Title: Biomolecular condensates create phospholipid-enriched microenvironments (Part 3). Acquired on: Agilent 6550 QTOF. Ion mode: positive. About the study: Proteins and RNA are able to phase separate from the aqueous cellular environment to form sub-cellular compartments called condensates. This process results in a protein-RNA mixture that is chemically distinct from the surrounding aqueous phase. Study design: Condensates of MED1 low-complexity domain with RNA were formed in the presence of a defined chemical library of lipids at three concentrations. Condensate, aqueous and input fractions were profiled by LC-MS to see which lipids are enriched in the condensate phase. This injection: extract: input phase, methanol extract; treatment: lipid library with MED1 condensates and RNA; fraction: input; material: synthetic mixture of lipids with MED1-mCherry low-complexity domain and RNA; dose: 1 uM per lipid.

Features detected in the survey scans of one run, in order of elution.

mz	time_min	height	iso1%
337.212	25.68	1.4e4	-
353.034	25.68	1.2e4	-
173.090	25.68	9.3e3	-
309.285	25.68	5.7e3	-
269.207	25.68	5.1e3	-
683.083	25.68	5.0e3	-
425.300	25.68	4.9e3	-
281.251	25.68	4.9e3	-
415.244	25.68	4.8e3	-
250.111	25.68	4.4e3	-
355.293	25.68	4.1e3	-
410.997	25.68	3.5e3	-
319.160	25.68	3.5e3	-
350.164	25.68	3.4e3	-
165.125	25.68	2.9e3	-
301.249	25.68	2.6e3	-
166.058	25.68	2.5e3	-
151.075	25.68	2.2e3	-
461.357	25.70	2.2e4	29
462.115	25.70	6.6e3	-
697.097	25.70	4.5e3	-
385.130	25.70	4.4e3	-
315.228	25.70	3.7e3	-
280.257	25.70	3.4e3	-
189.126	25.70	3.0e3	-
404.062	25.70	2.5e3	-
367.255	25.71	1.6e4	-
143.116	25.71	1.4e4	-
129.101	25.71	1.2e4	-
149.128	25.71	1.0e4	-
363.319	25.71	5.7e3	-
181.158	25.71	5.6e3	-
166.093	25.71	5.5e3	-
317.114	25.71	5.3e3	-
357.202	25.71	3.9e3	-
178.122	25.73	2.8e4	-
130.158	25.73	2.6e4	-
369.010	25.73	2.2e4	-
206.141	25.73	1.9e4	-
383.025	25.73	1.6e4	-
139.121	25.73	1.5e4	-
125.107	25.73	1.5e4	-
122.096	25.73	1.3e4	-
38.961	25.73	1.2e4	-
97.075	25.73	1.1e4	-
119.087	25.73	8.4e3	-
242.284	25.73	8.2e3	-
136.940	25.73	8.1e3	-
411.285	25.73	7.4e3	-
130.097	25.73	7.3e3	-
225.052	25.73	7.2e3	-
406.965	25.73	6.4e3	-
119.118	25.73	6.4e3	-
699.057	25.73	6.2e3	-
289.191	25.73	6.1e3	-
212.174	25.73	5.9e3	-
401.210	25.73	5.3e3	-
128.081	25.73	5.0e3	-
347.294	25.73	4.1e3	-
173.116	25.73	4.0e3	-
143.079	25.73	3.9e3	-
390.991	25.73	3.9e3	-
142.096	25.73	3.9e3	-
214.151	25.73	3.8e3	-
273.048	25.73	3.4e3	-
124.111	25.75	2.5e4	-
118.121	25.75	1.8e4	-
263.105	25.75	1.7e4	-
350.268	25.75	1.7e4	-
138.127	25.75	1.5e4	-
366.263	25.75	1.5e4	-
398.288	25.75	1.5e4	-
142.133	25.75	1.3e4	-
113.106	25.75	1.2e4	-
661.100	25.75	1.2e4	-
675.115	25.75	9.4e3	-
296.294	25.75	8.0e3	-
60.078	25.75	8.0e3	-
171.184	25.75	7.8e3	-
397.267	25.75	5.2e3	-
147.113	25.75	4.4e3	-
194.120	25.75	3.3e3	-
324.218	25.76	2.8e4	-
354.260	25.76	1.9e4	30
100.084	25.76	1.8e4	-
368.243	25.76	1.3e4	-
358.256	25.76	1.3e4	-
260.182	25.76	7.0e3	-
387.253	25.76	4.3e3	-
645.125	25.78	1.5e4	-
659.140	25.78	1.0e4	-
274.199	25.78	8.5e3	-
282.241	25.79	1.2e4	-
179.140	25.79	9.6e3	-
133.047	25.79	7.7e3	-
280.192	25.79	6.9e3	-
266.252	25.79	6.7e3	-
57.066	25.79	6.4e3	-
215.161	25.81	9.7e3	-
344.214	25.81	8.8e3	-
297.218	25.83	8.3e3	-
217.159	25.84	9.3e3	-
285.133	25.84	7.6e3	-
250.188	25.86	8.8e3	-
250.226	25.86	8.6e3	-
275.257	25.88	1.3e4	-
313.147	25.88	1.1e4	-
191.144	25.88	9.9e3	-
241.146	25.88	9.9e3	-
638.099	25.88	8.0e3	-
292.276	25.88	7.9e3	-
187.134	25.88	7.5e3	-
153.128	25.88	7.5e3	-
143.081	25.88	7.2e3	-
149.096	25.88	6.7e3	-
303.270	25.89	9.9e3	-
97.066	25.89	9.6e3	-
273.184	25.89	8.6e3	-
292.270	25.91	8.9e3	-
280.258	25.91	7.4e3	-
243.171	25.93	9.7e3	-
270.144	25.93	8.6e3	-
354.233	25.93	7.6e3	-
239.127	25.94	2.3e4	-
269.209	25.94	1.1e4	-
190.108	25.94	1.0e4	-
239.234	25.94	1.0e4	-
207.139	25.94	9.2e3	-
331.188	25.94	9.0e3	-
166.094	25.94	8.5e3	-
283.267	25.98	1.4e4	-
121.051	25.98	1.3e4	-
297.226	25.98	9.2e3	-
57.069	25.98	7.9e3	-
219.104	25.99	1.9e4	-
228.233	25.99	1.2e4	-
153.056	25.99	7.6e3	-
229.089	26.01	1.4e4	-
251.129	26.01	1.3e4	-
167.101	26.03	1.3e4	-
247.169	26.04	1.1e4	-
231.174	26.04	8.8e3	-
261.186	26.08	1.1e4	-
264.244	26.09	1.3e4	-
629.152	26.09	1.1e4	-
205.121	26.09	9.4e3	-
159.103	26.09	8.5e3	-
232.156	26.11	1.1e4	-
278.263	26.11	9.7e3	-
297.223	26.14	9.9e3	-
289.249	26.16	1.6e4	-
215.164	26.16	1.0e4	-
274.203	26.18	9.3e3	-
183.138	26.18	8.9e3	-
210.157	26.19	9.7e3	-
259.198	26.21	2.0e4	-
270.144	26.23	1.2e4	-
280.197	26.23	9.6e3	-
185.118	26.23	9.4e3	-
283.263	26.24	1.3e4	-
268.229	26.24	1.2e4	-
177.057	26.27	1.1e4	-
143.081	26.27	9.3e3	-
250.189	26.27	8.7e3	-
211.205	26.31	1.1e4	-
169.122	26.31	9.1e3	-
167.072	26.31	9.0e3	-
250.114	26.32	1.1e4	-
315.154	26.34	1.9e4	-
179.144	26.34	1.3e4	-
241.146	26.34	1.0e4	-
233.155	26.36	1.1e4	-
197.119	26.36	1.1e4	-
207.139	26.36	9.1e3	-
181.086	26.37	9.0e3	-
278.263	26.39	9.3e3	-
265.215	26.41	1.4e4	-
199.097	26.41	1.0e4	-
205.122	26.41	1.0e4	-
183.139	26.41	9.0e3	-
239.128	26.44	2.7e4	-
143.107	26.44	1.1e4	-
275.238	26.51	1.5e4	-
163.112	26.51	1.4e4	-
269.208	26.51	1.2e4	-
281.250	26.51	1.1e4	-
233.117	26.51	9.0e3	-
291.231	26.52	1.4e4	-
386.256	26.52	1.0e4	-
255.195	26.52	9.1e3	-
223.125	26.54	1.8e4	-
253.247	26.54	1.0e4	-
297.224	26.54	9.1e3	-
270.144	26.55	1.1e4	-
327.079	26.55	9.6e3	-
191.144	26.55	9.3e3	-
267.232	26.61	1.2e4	-
338.228	26.62	2.9e4	-
205.153	26.62	2.4e4	-
213.143	26.62	2.4e4	-
